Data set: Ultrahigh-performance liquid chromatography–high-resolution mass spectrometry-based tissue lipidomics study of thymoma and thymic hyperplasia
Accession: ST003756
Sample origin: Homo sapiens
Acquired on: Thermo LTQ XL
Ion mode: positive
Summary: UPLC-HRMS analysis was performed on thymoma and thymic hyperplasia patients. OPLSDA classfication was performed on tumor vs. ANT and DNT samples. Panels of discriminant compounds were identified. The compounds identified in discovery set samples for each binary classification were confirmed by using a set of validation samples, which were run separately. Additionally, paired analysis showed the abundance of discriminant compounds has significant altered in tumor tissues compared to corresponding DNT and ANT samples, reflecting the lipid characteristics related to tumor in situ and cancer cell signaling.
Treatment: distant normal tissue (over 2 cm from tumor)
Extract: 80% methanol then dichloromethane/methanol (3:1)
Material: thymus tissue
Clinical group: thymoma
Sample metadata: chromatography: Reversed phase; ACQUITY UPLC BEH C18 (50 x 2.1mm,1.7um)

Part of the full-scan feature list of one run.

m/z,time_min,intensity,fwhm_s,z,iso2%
764.676,16.36,4.1e3,8,-,-
444.424,16.36,3.8e3,8,-,-
272.938,16.36,3.2e3,10,-,-
102.534,16.38,3.9e4,7,-,-
976.832,16.38,2.3e4,7,1,-
485.467,16.38,2.1e4,82,-,-
102.645,16.38,1.9e4,5,-,-
105.424,16.38,9.1e3,4,-,-
969.730,16.38,7.5e3,6,1,-
953.754,16.38,7.4e3,9,-,-
700.626,16.38,7.3e3,18,-,-
455.420,16.38,5.3e3,25,-,-
328.285,16.38,4.3e3,74,-,-
827.653,16.38,3.2e3,8,-,-
927.740,16.39,2.0e4,7,1,22
943.714,16.39,2.0e4,7,1,-
244.192,16.39,6.8e3,8,-,-
135.003,16.39,4.7e3,14,-,-
408.336,16.39,4.0e3,15,-,-
121.126,16.39,3.7e3,6,-,-
799.678,16.41,2.1e4,6,1,-
250.972,16.41,6.9e3,5,-,-
117.102,16.41,4.5e3,7,-,-
815.651,16.42,9.5e3,7,1,-
171.067,16.42,3.2e3,8,-,-
338.333,16.44,1.4e4,3,-,-
862.786,16.44,7.0e3,6,-,-
877.797,16.44,6.7e3,5,-,-
331.340,16.44,5.6e3,20,-,-
172.153,16.44,4.8e3,19,-,-
841.669,16.45,2.7e4,7,1,-
199.971,16.45,1.6e4,11,-,-
1143.368,16.45,1.0e4,11,1,83
205.188,16.45,4.4e3,5,-,-
896.703,16.47,1.0e4,5,-,-
211.692,16.47,8.9e3,12,-,-
211.943,16.47,5.9e3,5,-,-
100.202,16.48,3.1e4,8,-,-
850.763,16.48,1.6e4,5,-,-
224.950,16.48,1.1e4,9,-,-
1187.054,16.48,8.5e3,6,1,-
872.984,16.48,7.4e3,7,-,-
829.726,16.48,5.3e3,5,-,-
899.823,16.50,3.7e4,14,1,-
199.974,16.50,2.7e4,11,-,-
218.196,16.50,2.4e4,10,-,-
903.810,16.50,2.3e4,11,-,-
224.700,16.50,2.2e4,8,2,-
929.825,16.50,2.0e4,13,-,-
881.765,16.50,1.8e4,4,-,-
273.494,16.50,1.5e4,17,-,-
218.447,16.50,1.3e4,9,-,-
915.796,16.50,1.1e4,15,-,-
855.739,16.50,1.0e4,7,-,-
1043.837,16.50,8.6e3,13,-,-
380.316,16.50,7.9e3,5,-,-
941.809,16.50,7.9e3,14,-,-
720.554,16.50,7.7e3,16,-,-
198.099,16.51,3.4e4,8,-,-
873.697,16.51,2.2e4,7,-,-
916.795,16.51,1.8e4,13,-,-
103.093,16.51,1.6e4,4,-,-
942.810,16.51,1.5e4,12,-,-
338.328,16.51,1.5e4,7,-,-
943.714,16.51,1.4e4,12,-,-
873.676,16.51,1.0e4,6,-,-
572.441,16.51,7.8e3,19,-,-
937.806,16.51,7.5e3,15,-,-
221.412,16.51,6.2e3,4,-,-
102.533,16.53,3.8e4,5,-,-
872.898,16.53,1.8e4,9,1,-
898.917,16.53,1.6e4,6,-,-
102.645,16.53,1.5e4,4,-,-
894.812,16.53,1.4e4,15,1,-
940.830,16.53,1.4e4,12,1,-
872.593,16.53,8.9e3,8,-,-
618.441,16.53,8.9e3,11,-,-
969.729,16.53,7.9e3,12,-,-
1069.854,16.53,7.5e3,12,-,-
175.163,16.53,7.4e3,35,-,-
792.385,16.53,6.1e3,10,-,-
976.831,16.54,2.4e4,15,-,-
910.784,16.54,1.7e4,12,1,-
956.863,16.54,8.9e3,12,-,-
872.950,16.54,8.8e3,8,-,-
105.424,16.54,8.1e3,5,-,-
275.212,16.54,6.5e3,14,-,-
241.581,16.54,6.4e3,10,-,-
228.990,16.54,5.0e3,21,-,-
429.478,16.56,1.4e4,6,-,-
940.808,16.56,1.3e4,12,-,-
914.790,16.56,1.1e4,11,-,-
944.718,16.56,8.0e3,8,-,-
953.757,16.56,7.8e3,8,-,-
130.086,16.56,7.5e3,11,-,-
391.291,16.56,6.8e3,5,-,-
898.598,16.56,6.6e3,9,3,-
275.278,16.56,5.6e3,14,-,-
473.394,16.56,5.5e3,11,-,-
283.547,16.56,5.1e3,7,-,-
872.858,16.57,1.6e4,8,-,-
799.898,16.57,1.1e4,8,-,-
368.425,16.57,6.0e3,11,-,-
384.316,16.57,5.7e3,12,-,-
296.259,16.57,5.7e3,9,-,-
429.341,16.57,5.4e3,14,-,-
957.865,16.59,5.7e3,14,-,-
895.757,16.59,5.5e3,7,-,-
614.572,16.59,4.6e3,9,-,-
954.851,16.60,9.0e3,15,-,-
453.388,16.60,5.7e3,12,-,-
455.420,16.60,4.3e3,8,-,-
890.809,16.62,6.7e3,7,-,-
954.812,16.62,6.3e3,9,-,-
460.269,16.62,4.7e3,6,-,-
983.881,16.62,4.7e3,5,-,-
444.424,16.62,3.7e3,9,-,-
914.816,16.64,3.1e4,8,-,-
384.338,16.64,2.8e4,16,-,-
979.852,16.64,1.0e4,6,-,-
891.741,16.64,8.7e3,8,-,-
1044.841,16.64,5.0e3,5,-,-
912.800,16.65,2.4e4,14,1,-
865.727,16.65,1.0e4,7,1,-
881.700,16.65,8.6e3,8,1,-
839.710,16.65,7.3e3,15,1,-
324.217,16.65,6.4e3,8,-,-
968.829,16.65,5.2e3,8,-,-
864.789,16.65,3.4e3,6,-,-
102.869,16.67,1.7e4,6,-,-
945.730,16.67,1.6e4,5,1,-
384.373,16.67,1.1e4,6,-,-
936.801,16.67,1.0e4,6,-,-
114.091,16.67,6.9e3,12,-,-
955.771,16.67,6.4e3,7,-,-
486.471,16.67,5.5e3,4,-,-
855.686,16.67,5.4e3,9,-,-
267.983,16.67,5.2e3,7,-,-
307.055,16.67,4.5e3,7,-,-
265.144,16.67,4.4e3,5,-,-
664.456,16.67,3.5e3,5,-,-
978.848,16.68,2.0e4,8,-,-
929.755,16.68,1.4e4,6,1,-
813.694,16.68,9.7e3,6,1,-
434.323,16.70,6.1e3,7,-,-
445.400,16.70,5.0e3,10,-,-
384.386,16.70,4.4e3,9,-,-
102.129,16.71,9.9e3,10,-,-
385.341,16.71,8.5e3,25,-,-
870.704,16.73,2.3e4,17,-,-
966.332,16.73,8.4e3,6,-,-
332.331,16.73,5.7e3,11,-,-
874.678,16.74,2.7e4,7,1,-
900.923,16.74,2.0e4,12,-,-
199.979,16.74,2.0e4,4,-,-
384.336,16.76,2.7e4,25,-,-
865.759,16.76,9.1e3,12,-,-
432.237,16.76,8.8e3,14,-,-
577.489,16.76,6.7e3,5,-,-
218.700,16.77,3.9e4,8,-,-
849.805,16.77,3.2e4,10,1,-
225.203,16.77,3.1e4,9,2,-
875.911,16.77,2.5e4,5,-,-
218.950,16.77,2.3e4,7,-,-
875.013,16.77,2.1e4,8,-,-
916.806,16.77,2.0e4,11,-,-
828.714,16.77,1.7e4,5,-,-
799.897,16.77,1.7e4,6,-,-
852.779,16.77,1.5e4,8,-,-
429.369,16.77,1.4e4,19,-,-
212.196,16.77,1.4e4,8,-,-
221.916,16.77,1.3e4,6,-,-
601.443,16.77,1.1e4,8,-,-
218.825,16.77,1.1e4,4,-,-
879.812,16.77,1.0e4,4,-,-
792.405,16.77,1.0e4,6,-,-
1071.869,16.77,9.9e3,12,-,-
601.459,16.77,8.4e3,6,-,-
283.839,16.77,8.4e3,8,-,-
330.264,16.77,8.3e3,9,-,-
283.450,16.77,7.8e3,7,-,-
212.447,16.77,6.9e3,12,-,-
871.707,16.77,6.4e3,12,-,-
303.290,16.77,5.5e3,8,-,-
876.764,16.79,2.7e4,8,-,-
199.976,16.79,2.6e4,12,-,-
902.844,16.79,2.3e4,9,-,-
429.471,16.79,2.0e4,6,-,-
966.308,16.79,1.7e4,6,-,-
918.811,16.79,1.7e4,13,1,-
875.927,16.79,1.7e4,10,-,-
225.454,16.79,1.6e4,9,-,-
875.618,16.79,1.3e4,9,-,-
1046.858,16.79,1.1e4,9,-,-
942.821,16.79,1.1e4,7,-,-
241.580,16.79,1.0e4,7,-,-
198.022,16.79,9.9e3,9,-,-
338.320,16.79,9.7e3,5,-,-
198.183,16.79,9.5e3,12,-,-
383.335,16.79,8.8e3,23,-,-
151.061,16.79,8.8e3,12,-,-
938.819,16.79,8.5e3,21,-,-
180.102,16.79,6.0e3,23,-,-
869.701,16.80,3.6e4,14,-,-
900.744,16.80,3.1e4,8,-,-
900.695,16.80,1.8e4,11,1,-
952.836,16.80,1.7e4,4,-,-
843.685,16.80,1.5e4,15,-,-
601.481,16.80,1.3e4,14,-,-
875.069,16.80,1.2e4,6,-,-
618.439,16.80,1.1e4,8,-,-
1190.070,16.80,1.1e4,6,-,-
902.754,16.80,9.5e3,7,-,-
199.974,16.82,3.2e4,9,-,-
954.847,16.82,3.1e4,7,-,-
827.711,16.82,2.1e4,15,-,-
900.680,16.82,1.8e4,9,-,-
944.826,16.82,1.5e4,13,1,-
856.775,16.82,1.2e4,4,-,-
426.321,16.82,1.0e4,15,-,-
315.531,16.82,8.5e3,5,-,-
219.201,16.82,6.8e3,6,-,-
947.749,16.82,6.4e3,12,-,-
1045.852,16.83,1.3e4,12,-,-
857.771,16.83,1.2e4,7,-,-
720.553,16.83,9.8e3,21,-,-
339.334,16.83,8.5e3,19,-,-
473.395,16.83,6.2e3,10,-,-
103.205,16.85,2.8e4,13,-,-
848.698,16.85,1.2e4,13,-,-
955.851,16.86,1.7e4,12,-,-
875.862,16.86,1.6e4,10,-,-
901.911,16.86,1.0e4,6,-,-
296.258,16.86,5.1e3,10,-,-
978.847,16.88,1.4e4,12,-,-
900.912,16.88,1.1e4,4,-,-
812.761,16.88,1.0e4,18,-,-
924.737,16.88,6.7e3,5,-,-
894.759,16.88,6.7e3,6,-,-
136.061,16.88,5.1e3,6,-,-
198.100,16.89,3.9e4,10,-,-
875.867,16.89,1.8e4,8,-,-
121.124,16.89,1.5e4,13,-,-
942.846,16.89,1.5e4,15,1,-
429.465,16.89,1.3e4,6,-,-
384.323,16.89,1.2e4,29,-,-
618.429,16.89,8.0e3,5,-,-
883.713,16.89,5.6e3,7,-,-
940.830,16.89,5.5e3,9,-,-
792.709,16.89,4.7e3,5,-,-
457.399,16.91,7.5e3,11,-,-
429.392,16.91,7.1e3,9,-,-
867.741,16.91,6.9e3,10,-,-
195.123,16.91,6.9e3,34,-,-
980.864,16.91,5.9e3,6,-,-
764.575,16.91,5.8e3,8,-,-
338.334,16.92,1.1e4,5,-,-
172.133,16.92,7.3e3,5,-,-
893.754,16.92,6.5e3,6,-,-
250.972,16.92,6.2e3,12,-,-
141.113,16.92,5.4e3,6,-,-
295.004,16.92,4.3e3,15,-,-
931.773,16.94,6.3e3,5,-,-
434.324,16.94,6.1e3,11,-,-
287.074,16.94,4.9e3,9,-,-
917.833,16.95,2.1e4,9,-,-
115.123,16.95,8.6e3,14,-,-
429.416,16.95,8.5e3,12,-,-
334.112,16.95,5.2e3,12,-,-
161.071,16.95,4.3e3,5,-,-
385.363,16.97,6.4e3,5,-,-
384.315,16.97,5.0e3,5,-,-
471.451,16.97,3.9e3,8,-,-
458.439,16.98,5.4e3,13,-,-
138.091,16.98,3.9e3,7,-,-
876.714,17.00,2.9e4,7,-,-
384.326,17.00,1.3e4,20,-,-
332.331,17.00,7.3e3,6,-,-
102.130,17.00,4.5e3,9,-,-
876.882,17.01,2.9e4,8,1,-
902.731,17.01,2.5e4,10,1,-
338.330,17.01,1.8e4,5,-,-
876.700,17.01,1.7e4,7,1,-
1047.868,17.01,1.1e4,11,-,-
401.373,17.01,4.4e3,9,-,-
224.957,17.01,4.3e3,9,-,-
857.759,17.01,4.3e3,6,-,-
905.857,17.03,2.6e4,12,-,-
100.650,17.03,2.4e4,5,-,-
225.707,17.03,1.8e4,11,-,-
944.862,17.03,1.2e4,18,-,-
339.335,17.03,8.9e3,14,-,-
577.475,17.03,7.4e3,10,-,-
384.383,17.03,6.8e3,12,-,-
330.264,17.03,5.2e3,11,-,-
320.975,17.03,4.8e3,7,-,-
172.153,17.03,4.6e3,9,-,-
103.205,17.04,3.7e4,6,-,-
384.336,17.04,3.1e4,32,1,-
219.204,17.04,2.2e4,9,-,-
577.485,17.04,1.2e4,8,-,-
966.252,17.04,1.2e4,4,-,-
103.317,17.04,1.1e4,8,-,-
225.958,17.04,1.1e4,10,-,-
219.454,17.04,1.1e4,10,-,-
851.749,17.04,1.1e4,5,-,-
910.779,17.04,1.0e4,5,-,-
919.826,17.04,9.0e3,4,-,-
198.185,17.04,7.1e3,7,-,-
601.472,17.04,5.5e3,5,-,-
284.295,17.04,4.4e3,10,-,-
903.777,17.06,3.3e4,8,1,-
956.863,17.06,2.7e4,12,1,-
907.842,17.06,2.5e4,9,-,-
103.429,17.06,2.4e4,10,-,-
877.864,17.06,2.1e4,12,-,-
871.716,17.06,1.9e4,14,1,-
429.443,17.06,1.6e4,6,-,-
384.369,17.06,1.4e4,57,-,-
933.786,17.06,1.2e4,14,-,-
946.840,17.06,1.1e4,14,-,-
877.711,17.06,1.0e4,5,-,-
453.387,17.06,7.4e3,16,-,-
1073.886,17.06,7.0e3,12,-,-
198.023,17.06,6.7e3,7,-,-
875.766,17.06,6.6e3,5,-,-
792.412,17.06,6.3e3,6,-,-
949.761,17.06,5.9e3,11,-,-
577.464,17.06,4.4e3,10,-,-
855.742,17.07,3.9e4,14,1,-
198.103,17.07,3.7e4,8,-,-
902.872,17.07,2.8e4,12,1,66
265.196,17.07,1.4e4,10,-,-
920.826,17.07,1.2e4,14,-,-
238.095,17.07,1.0e4,18,-,-
832.774,17.07,1.0e4,6,1,-
199.966,17.07,8.7e3,6,-,-
876.990,17.07,8.6e3,7,-,-
986.910,17.07,6.3e3,8,-,-
904.911,17.07,5.9e3,6,-,-
718.538,17.07,5.4e3,13,-,-
199.969,17.09,1.6e4,6,-,-
858.791,17.09,1.3e4,8,1,-
966.230,17.09,9.5e3,10,-,-
172.133,17.09,5.4e3,8,-,-
283.839,17.09,4.6e3,10,-,-
790.561,17.09,4.2e3,17,-,-
876.680,17.10,1.2e4,5,-,-
875.817,17.10,1.1e4,7,-,-
876.941,17.10,1.1e4,11,-,-
947.845,17.10,6.7e3,10,-,-
241.558,17.10,6.2e3,13,-,-
315.505,17.10,5.9e3,13,-,-
190.862,17.10,5.0e3,5,-,-
947.869,17.10,4.3e3,5,-,-
945.866,17.12,9.5e3,18,-,-
603.499,17.12,8.2e3,12,-,-
934.790,17.12,6.5e3,16,-,-
429.424,17.12,5.7e3,6,-,-
895.773,17.13,5.0e3,11,-,-
223.149,17.15,6.6e3,11,-,-
916.831,17.16,3.3e4,12,1,-
902.781,17.16,2.0e4,7,-,-
797.743,17.16,6.5e3,8,-,-
944.836,17.16,4.8e3,7,-,-
918.847,17.18,1.9e4,17,1,23
429.372,17.18,9.9e3,8,-,-
839.789,17.19,2.2e4,16,1,-
930.824,17.19,8.1e3,9,-,-
834.791,17.19,6.1e3,18,-,-
161.071,17.19,4.0e3,14,-,-
286.238,17.19,3.5e3,8,-,-
199.972,17.21,1.6e4,9,-,-
121.126,17.21,6.6e3,7,-,-
152.071,17.21,6.0e3,9,-,-
357.319,17.21,5.0e3,10,-,-
603.451,17.21,4.0e3,7,-,-
123.091,17.21,3.7e3,46,-,-
921.830,17.21,3.7e3,6,-,-
844.743,17.21,2.9e3,4,-,-
429.416,17.23,1.2e4,14,-,-
869.758,17.23,6.0e3,8,-,-
780.708,17.24,4.1e3,10,-,-
466.399,17.26,2.9e3,6,-,-
385.359,17.27,1.0e4,16,-,-
384.368,17.27,9.7e3,13,-,-
429.388,17.27,7.0e3,23,-,-
384.311,17.27,5.5e3,8,-,-
878.782,17.27,5.2e3,12,-,-
284.331,17.27,4.5e3,22,-,-
103.429,17.29,2.5e4,8,-,-
103.541,17.29,7.9e3,6,-,-
948.860,17.29,5.4e3,7,-,-
480.415,17.29,4.2e3,7,-,-
822.789,17.29,3.1e3,7,-,-
1075.901,17.29,3.1e3,9,-,-
925.761,17.30,3.2e4,11,1,24
935.802,17.30,1.5e4,10,1,28
100.762,17.30,1.4e4,4,-,-
199.975,17.30,1.1e4,17,-,-
